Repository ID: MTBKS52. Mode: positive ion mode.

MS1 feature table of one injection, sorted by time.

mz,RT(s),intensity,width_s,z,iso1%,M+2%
204.093,55,4.1e1,2,-,-,-
324.067,55,4.0e1,3,-,-,-
115.043,55,2.4e1,4,-,-,-
136.065,56,6.8e1,3,-,-,-
217.134,56,6.3e1,2,-,-,-
867.268,56,6.1e1,3,-,-,-
686.254,56,5.7e1,2,-,-,-
152.062,56,4.4e1,3,-,-,-
1027.387,56,3.7e1,2,-,-,-
679.212,56,3.6e1,3,-,-,-
619.232,56,3.3e1,2,-,-,-
712.704,56,3.1e1,3,-,-,-
514.123,56,6.9e1,4,-,-,-
307.089,56,6.5e1,3,-,-,-
146.094,56,5.8e1,3,-,-,-
133.064,56,5.5e1,7,-,-,-
1750.052,56,5.0e1,2,2,145,-
462.197,56,4.6e1,4,-,-,-
247.055,56,3.8e1,4,-,-,-
448.179,56,3.8e1,3,-,-,-
175.119,56,3.4e1,5,-,-,-
541.649,56,2.7e1,4,-,-,-
381.557,57,6.2e1,3,-,-,-
576.106,57,5.6e1,5,-,-,-
337.094,57,4.5e1,4,-,-,-
558.089,57,4.3e1,3,-,-,-
613.162,57,5.9e1,4,-,-,-
1543.379,57,4.3e1,2,-,-,-
265.022,57,3.9e1,4,-,-,-
728.147,57,2.8e1,3,-,-,-
119.095,57,2.0e1,2,-,-,-
397.051,57,1.8e1,2,-,-,-
461.217,58,6.2e1,4,-,-,-
776.124,58,5.6e1,8,-,-,-
798.134,58,3.3e1,4,-,-,-
744.086,58,1.6e1,4,-,-,-
455.022,58,3.8e1,6,-,-,-
247.048,58,2.6e1,4,-,-,-
457.025,58,1.8e1,6,-,-,-
264.021,59,2.8e1,5,-,-,-
585.116,59,6.0e1,4,-,-,-
222.945,59,2.2e1,4,-,-,-
279.045,59,2.2e1,4,-,-,-
169.018,60,5.9e1,6,-,-,-
244.997,60,5.2e1,5,-,-,-
244.001,60,4.7e1,3,-,-,-
210.951,60,2.0e1,3,-,-,-
966.179,60,1.6e1,4,-,-,-
638.025,60,1.5e1,3,-,-,-
143.037,60,3.3e1,8,-,-,-
227.022,60,2.5e1,5,-,-,-
105.113,60,1.5e1,9,-,-,-
661.027,61,2.0e1,2,-,-,-
113.026,61,1.8e1,5,-,-,-
576.113,61,2.7e1,8,-,-,-
396.044,62,6.2e1,14,-,-,-
495.023,62,3.1e1,6,-,-,-
602.083,62,1.6e1,4,-,-,-
396.037,63,5.8e1,7,-,-,-
433.021,63,2.5e1,8,-,-,-
275.998,63,5.1e1,10,-,-,-
531.076,63,2.8e1,5,-,-,-
495.016,64,2.5e1,4,-,-,-
397.049,64,2.2e1,7,-,-,-
230.996,64,2.3e1,8,-,-,-
487.050,64,1.7e1,6,-,-,-
247.052,66,2.5e1,9,-,-,-
113.969,66,1.6e1,4,-,-,-
141.965,68,1.7e1,3,-,-,-
169.014,69,2.3e1,5,-,-,-
205.955,69,2.3e1,5,-,-,-
275.992,70,2.9e1,5,-,-,-
116.074,70,1.6e1,8,-,-,-
157.018,70,2.3e1,11,-,-,-
362.999,71,3.8e1,7,-,-,-
113.965,71,1.7e1,4,-,-,-
139.039,71,2.4e1,4,-,-,-
242.992,72,3.8e1,6,-,-,-
169.018,72,1.5e1,5,-,-,-
128.952,72,1.8e1,6,-,-,-
325.050,73,4.3e1,4,-,-,-
134.053,73,1.8e1,3,-,-,-
150.065,75,2.3e1,5,-,-,-
383.085,76,2.9e1,3,-,-,-
158.965,76,2.3e1,15,-,-,-
128.956,76,2.3e1,8,-,-,-
143.040,76,1.5e1,4,-,-,-
257.570,78,2.1e1,2,-,-,-
174.081,78,1.9e1,4,-,-,-
152.061,78,6.1e1,4,-,-,-
460.210,78,2.7e1,3,-,-,-
396.040,78,2.6e1,3,-,-,-
115.040,79,1.7e1,6,-,-,-
146.095,79,7.4e1,3,-,-,-
136.066,79,5.6e1,3,-,-,-
147.084,79,3.2e1,5,-,-,-
301.972,79,1.7e1,3,-,-,-
130.089,80,5.0e1,3,-,-,-
124.044,80,4.5e1,3,-,-,-
233.123,80,2.8e1,3,-,-,-
134.048,80,1.8e1,4,-,-,-
175.120,80,1.7e1,4,-,-,-
393.991,81,5.0e1,8,-,-,-
440.985,81,1.8e1,5,-,-,-
391.982,82,2.1e1,6,-,-,-
263.018,83,4.8e1,3,-,-,-
157.017,83,3.4e1,4,-,-,-
317.939,83,1.7e1,4,-,-,-
131.038,83,1.5e1,4,-,-,-
453.974,83,3.2e1,7,-,-,-
417.953,83,2.3e1,4,-,-,-
273.954,84,2.6e1,4,-,-,-
145.014,84,2.4e1,2,-,-,-
392.992,84,1.6e1,2,-,-,-
269.976,85,5.4e1,6,-,-,-
435.965,85,3.6e1,5,-,-,-
401.962,85,5.6e1,4,-,-,-
175.027,85,5.3e1,8,-,-,-
191.020,85,2.0e1,4,-,-,-
286.978,85,1.6e1,6,-,-,-
131.035,85,1.5e1,4,-,-,-
317.950,86,1.8e1,3,-,-,-
409.015,86,1.6e1,3,-,-,-
268.968,86,2.1e1,3,-,-,-
104.057,87,4.2e1,7,-,-,-
141.967,87,2.5e1,4,-,-,-
432.976,87,2.1e1,6,-,-,-
320.163,88,2.0e1,3,-,-,-
143.037,89,7.4e1,5,1,11,-
277.034,89,2.8e1,3,-,-,-
464.988,89,2.4e1,5,-,-,-
187.027,89,2.2e1,5,-,-,-
463.983,89,2.0e1,2,-,-,-
125.026,89,7.4e1,4,1,8,-
405.989,89,7.1e1,4,-,-,-
222.067,89,6.3e1,4,-,-,-
141.023,89,6.3e1,5,-,-,-
227.023,89,6.2e1,4,-,-,-
452.984,89,3.6e1,3,-,-,-
228.054,89,3.5e1,3,-,-,-
445.983,89,2.7e1,5,-,-,-
175.030,90,4.3e1,3,-,-,-
407.029,90,3.3e1,5,-,-,-
248.037,90,2.7e1,3,-,-,-
157.016,91,7.4e1,5,-,-,-
147.033,91,5.4e1,4,-,-,-
673.192,91,4.5e1,4,-,-,-
442.985,91,3.8e1,4,-,-,-
148.063,91,3.3e1,8,-,-,-
189.128,91,3.1e1,4,-,-,-
193.042,91,1.9e1,4,-,-,-
392.985,91,1.6e1,6,-,-,-
588.071,91,1.6e1,9,-,-,-
130.051,91,6.6e1,6,-,-,-
348.078,91,3.8e1,7,-,-,-
406.156,91,3.3e1,5,-,-,-
263.959,91,2.5e1,7,-,-,-
589.084,91,2.3e1,4,-,-,-
568.149,91,1.9e1,3,-,-,-
381.084,92,6.1e1,9,-,-,-
291.964,92,2.4e1,3,-,-,-
130.967,92,1.8e1,3,-,-,-
175.110,92,1.5e1,3,-,-,-
201.962,92,2.8e1,10,-,-,-
113.963,93,2.1e1,6,-,-,-
158.966,94,4.3e1,3,-,-,-
188.100,94,1.8e1,3,-,-,-
153.045,94,1.8e1,6,-,-,-
127.044,94,1.7e1,4,-,-,-
346.137,94,1.7e1,4,-,-,-
143.963,94,1.7e1,11,-,-,-
256.970,95,1.9e1,4,-,-,-
277.041,96,3.1e1,6,-,-,-
256.132,96,3.0e1,6,-,-,-
229.976,96,1.9e1,4,-,-,-
158.969,97,4.8e1,3,-,-,-
121.068,97,2.0e1,7,-,-,-
170.088,97,1.7e1,9,-,-,-
228.977,98,4.9e1,3,-,-,-
139.008,101,1.8e1,5,-,-,-
127.044,104,2.1e1,10,-,-,-
186.963,104,1.7e1,5,-,-,-
141.963,105,6.0e1,20,-,-,-
139.006,105,2.2e1,4,-,-,-
143.965,106,2.2e1,5,1,14,-
128.958,106,3.4e1,7,-,-,-
121.065,106,1.8e1,4,-,-,-
278.576,108,1.6e1,4,-,-,-
190.073,108,1.6e1,3,-,-,-
514.131,108,6.3e1,3,-,-,-
385.092,108,3.3e1,4,-,-,-
290.571,108,2.0e1,3,-,-,-
538.122,109,2.2e1,6,-,-,-
308.096,109,2.1e1,4,-,-,-
229.158,111,7.2e1,4,-,-,-
189.963,112,4.5e1,2,-,-,-
215.979,112,1.8e1,5,-,-,-
124.052,112,1.5e1,3,-,-,-
119.053,113,5.6e1,4,-,-,-
298.575,113,2.7e1,3,-,-,-
